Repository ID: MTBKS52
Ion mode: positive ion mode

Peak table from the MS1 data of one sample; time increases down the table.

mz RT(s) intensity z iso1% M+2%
141.961 245 3.9e1 - - -
664.072 245 3.2e1 - - -
708.072 245 1.5e1 - - -
433.108 245 2.5e1 - - -
956.121 246 4.7e1 - - -
431.245 246 1.6e1 - - -
925.197 246 4.0e1 - - -
735.066 246 1.1e1 - - -
451.019 247 3.1e1 - - -
293.064 247 4.6e1 - - -
436.014 248 5.6e1 - - -
194.509 248 1.4e1 - - -
431.098 249 5.4e1 1 26 -
447.088 249 2.7e1 - - -
151.039 249 3.6e1 - - -
169.050 249 1.9e1 - - -
589.272 249 1.3e1 - - -
581.158 250 2.3e1 - - -
593.608 250 1.9e1 - - -
620.073 251 2.4e1 - - -
1168.259 251 1.4e1 - - -
1184.223 251 5.2e1 - - -
591.600 251 3.6e1 - - -
956.128 251 3.5e1 - - -
665.067 251 2.9e1 - - -
303.141 251 2.7e1 - - -
549.146 251 2.5e1 - - -
584.118 251 2.1e1 - - -
667.076 251 1.3e1 - - -
618.552 251 1.1e1 - - -
330.545 252 2.8e1 - - -
604.117 252 1.5e1 - - -
375.127 253 2.0e1 - - -
141.959 253 2.7e1 - - -
199.064 254 1.7e1 - - -
634.215 254 4.6e1 - - -
757.218 255 3.9e1 - - -
111.985 255 1.2e1 - - -
610.261 255 3.3e1 - - -
237.188 256 6.1e1 - - -
611.161 256 4.6e1 - - -
593.146 257 2.3e1 - - -
145.940 257 1.7e1 - - -
341.137 257 2.3e1 - - -
449.108 258 3.7e1 - - -
1245.260 258 4.5e1 - - -
633.112 258 4.2e1 - - -
594.166 258 3.2e1 - - -
945.653 258 2.6e1 - - -
614.132 258 2.0e1 - - -
1228.263 258 1.6e1 - - -
158.002 258 1.4e1 - - -
536.214 259 2.0e1 - - -
945.151 259 1.3e1 - - -
530.046 259 1.3e1 - - -
690.089 259 1.3e1 - - -
533.157 260 2.4e1 - - -
694.079 260 1.3e1 - - -
577.158 260 3.6e1 - - -
279.167 261 2.7e1 - - -
186.957 262 2.7e1 - - -
111.985 262 1.4e1 - - -
130.969 262 5.0e1 - - -
579.174 262 2.3e1 - - -
111.019 263 3.4e1 - - -
741.208 263 4.1e1 - - -
158.005 264 1.2e1 - - -
105.033 264 3.4e1 - - -
518.218 264 2.3e1 - - -
756.184 265 5.6e1 - - -
755.182 265 3.9e1 - - -
812.122 265 3.0e1 - - -
433.120 265 1.7e1 - - -
773.218 265 1.1e1 - - -
484.235 265 5.1e1 - - -
761.200 265 4.1e1 - - -
801.192 266 5.2e1 - - -
791.203 266 4.9e1 - - -
771.210 266 3.2e1 - - -
840.119 266 4.4e1 - - -
842.132 266 2.2e1 - - -
1467.319 266 2.0e1 - - -
652.124 266 1.5e1 - - -
1306.265 266 1.3e1 - - -
1304.267 267 4.3e1 - - -
657.160 267 2.7e1 - - -
340.052 267 2.7e1 - - -
803.210 267 2.2e1 - - -
577.157 267 2.1e1 - - -
421.060 267 1.1e1 - - -
628.978 267 3.0e1 - - -
219.106 267 2.5e1 - - -
785.184 267 2.1e1 - - -
545.196 267 1.6e1 - - -
796.399 268 1.2e1 - - -
737.406 269 2.4e1 - - -
169.974 269 1.3e1 - - -
141.959 270 3.9e1 - - -
737.072 270 3.8e1 - - -
115.964 270 1.4e1 - - -
100.507 270 1.1e1 - - -
496.216 271 3.7e1 - - -
248.976 271 1.3e1 - - -
771.206 271 5.0e1 - - -
565.156 271 2.4e1 - - -
593.150 271 2.4e1 - - -
801.218 272 5.0e1 1 71 -
515.239 272 2.6e1 - - -
169.979 272 1.3e1 - - -
699.140 272 1.3e1 - - -
171.996 273 1.2e1 - - -
128.952 273 4.7e1 - - -
569.304 273 3.0e1 - - -
111.984 273 1.9e1 - - -
611.165 274 2.3e1 - - -
580.185 274 1.4e1 - - -
609.188 276 5.1e1 - - -
111.986 276 2.0e1 - - -
139.024 276 1.1e1 - - -
316.228 277 2.8e1 - - -
462.254 277 1.3e1 - - -
130.967 278 5.6e1 - - -
143.961 278 1.4e1 - - -
111.018 278 3.5e1 - - -
110.018 278 1.5e1 - - -
581.149 279 5.1e1 - - -
141.962 279 4.2e1 - - -
577.151 279 3.7e1 - - -
115.964 279 1.3e1 - - -
505.189 281 4.5e1 - - -
468.228 281 3.6e1 - - -
324.131 281 2.4e1 - - -
621.215 282 3.5e1 - - -
540.240 282 3.0e1 - - -
522.209 283 1.2e1 - - -
625.161 283 3.4e1 - - -
596.166 283 2.9e1 - - -
403.152 283 1.2e1 - - -
565.154 284 1.7e1 - - -
128.954 284 4.4e1 - - -
465.125 284 2.7e1 - - -
735.897 284 1.9e1 - - -
557.165 285 4.6e1 1 49 -
759.217 285 2.7e1 - - -
158.001 285 1.3e1 - - -
831.221 286 2.9e1 - - -
186.962 286 3.1e1 - - -
344.254 286 2.4e1 - - -
656.191 286 2.0e1 - - -
316.043 286 2.0e1 - - -
625.173 287 2.7e1 - - -
115.968 287 1.5e1 - - -
110.016 287 1.4e1 - - -
433.009 287 1.2e1 - - -
115.963 288 1.5e1 - - -
657.365 289 2.0e1 - - -
503.198 290 1.2e1 - - -
207.064 291 2.4e1 - - -
111.984 291 1.8e1 - - -
154.992 291 1.4e1 - - -
758.686 291 1.2e1 - - -
141.961 291 4.4e1 - - -
834.210 291 1.6e1 - - -
159.966 291 1.2e1 - - -
828.146 292 2.2e1 - - -
374.999 292 1.2e1 - - -
147.046 292 5.0e1 - - -
1625.356 292 3.6e1 - - -
813.164 292 2.5e1 - - -
578.157 292 1.5e1 - - -
1541.410 293 5.2e1 - - -
1564.339 293 4.5e1 1 103 -
1264.332 293 2.3e1 - - -
1534.341 293 1.5e1 - - -
809.157 294 4.2e1 - - -
770.194 294 3.9e1 - - -
649.083 294 3.7e1 - - -
797.663 294 3.6e1 - - -
785.194 294 3.3e1 - - -
1263.353 294 2.5e1 - - -
1597.317 294 1.8e1 - - -
790.183 294 1.4e1 - - -
413.060 294 3.5e1 - - -
414.063 294 2.3e1 - - -
186.956 294 2.2e1 - - -
829.134 294 1.4e1 - - -
405.076 294 1.1e1 - - -
413.570 295 1.9e1 - - -
787.185 295 1.8e1 - - -
625.170 295 3.4e1 - - -
641.193 296 1.3e1 - - -
114.974 297 1.3e1 - - -
321.057 298 2.8e1 - - -
207.064 298 5.8e1 - - -
717.199 298 5.5e1 1 44 -
433.069 298 4.2e1 - - -
225.081 298 1.5e1 - - -
141.959 300 4.0e1 - - -
325.104 300 1.7e1 - - -
347.077 300 5.0e1 - - -
